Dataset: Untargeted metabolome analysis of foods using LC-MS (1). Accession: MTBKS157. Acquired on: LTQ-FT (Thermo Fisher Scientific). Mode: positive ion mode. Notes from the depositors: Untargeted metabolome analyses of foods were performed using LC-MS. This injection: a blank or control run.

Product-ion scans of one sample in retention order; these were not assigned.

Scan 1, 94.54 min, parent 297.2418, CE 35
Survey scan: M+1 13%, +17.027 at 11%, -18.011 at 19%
mz,intensity
279.1519,100
239.1083,11
197.0186,5
138.8670,2
221.2042,2

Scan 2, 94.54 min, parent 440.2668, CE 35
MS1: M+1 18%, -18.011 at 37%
mz,intensity
422.0905,100
404.7209,32
387.0118,18
394.1780,18
423.1317,17
259.2196,14
213.1608,14
405.4828,14
277.3330,10
281.2376,10

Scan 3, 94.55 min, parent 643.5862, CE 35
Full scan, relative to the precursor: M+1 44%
mz,intensity
625.4283,100
607.3045,40
389.2595,33
571.4527,27
608.4045,21
265.3229,20
519.2191,19
492.3229,16
241.9246,14
361.1196,14

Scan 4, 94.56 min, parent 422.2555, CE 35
mz,intensity
404.1773,100
386.8980,67
355.2322,54
299.2081,48
357.2672,48
403.1637,44
357.9270,40
265.2821,33
263.2862,32
275.1421,28

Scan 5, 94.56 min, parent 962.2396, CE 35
mz,intensity
875.6497,100
637.3069,96
900.7537,91
920.7289,62
878.8437,58
928.8611,55
926.7984,52
947.5632,38
697.5258,15
888.3321,11

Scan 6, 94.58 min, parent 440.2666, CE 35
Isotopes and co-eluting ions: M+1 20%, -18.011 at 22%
mz,intensity
422.1230,100
405.0582,35
353.2737,19
243.0769,15
211.2298,14
393.9992,14
425.4135,13
328.2159,9
245.0553,9
187.0419,8

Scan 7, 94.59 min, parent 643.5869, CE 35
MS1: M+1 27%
mz,intensity
625.1907,100
576.1949,41
388.4163,36
597.1440,30
471.2086,25
604.9622,24
621.9987,24
369.0356,20
445.0600,19
353.4063,19

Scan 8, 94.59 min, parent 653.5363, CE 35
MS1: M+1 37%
mz,intensity
635.6768,100
443.4310,7
523.5523,6
391.9287,6
617.7399,5
403.2112,4
401.0287,4
469.3134,4
387.4131,3
621.3754,3

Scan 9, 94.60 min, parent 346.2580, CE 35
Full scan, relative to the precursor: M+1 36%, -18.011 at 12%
mz,intensity
327.9170,100
310.2061,70
329.0795,65
251.1978,43
279.1788,39
304.8120,34
155.0174,27
226.9141,24
245.1774,19
315.0400,18

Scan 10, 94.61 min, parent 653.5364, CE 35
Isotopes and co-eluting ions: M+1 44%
mz,intensity
635.6769,100
599.6688,78
584.4476,24
615.8088,23
383.3063,20
636.4088,14
600.4728,14
319.3625,14
475.0385,12
611.8987,7

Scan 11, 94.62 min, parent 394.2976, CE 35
mz,intensity
376.2377,100
377.3285,86
348.1882,39
363.1373,37
353.1455,32
327.0472,28
392.1761,27
282.2320,27
198.9412,23
306.1348,22

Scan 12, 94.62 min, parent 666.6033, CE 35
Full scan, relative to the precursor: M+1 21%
mz,intensity
620.4114,100
595.3310,94
601.6358,64
356.7941,37
638.5699,31
648.9244,28
349.0557,27
409.4718,26
625.1917,26
648.0899,24
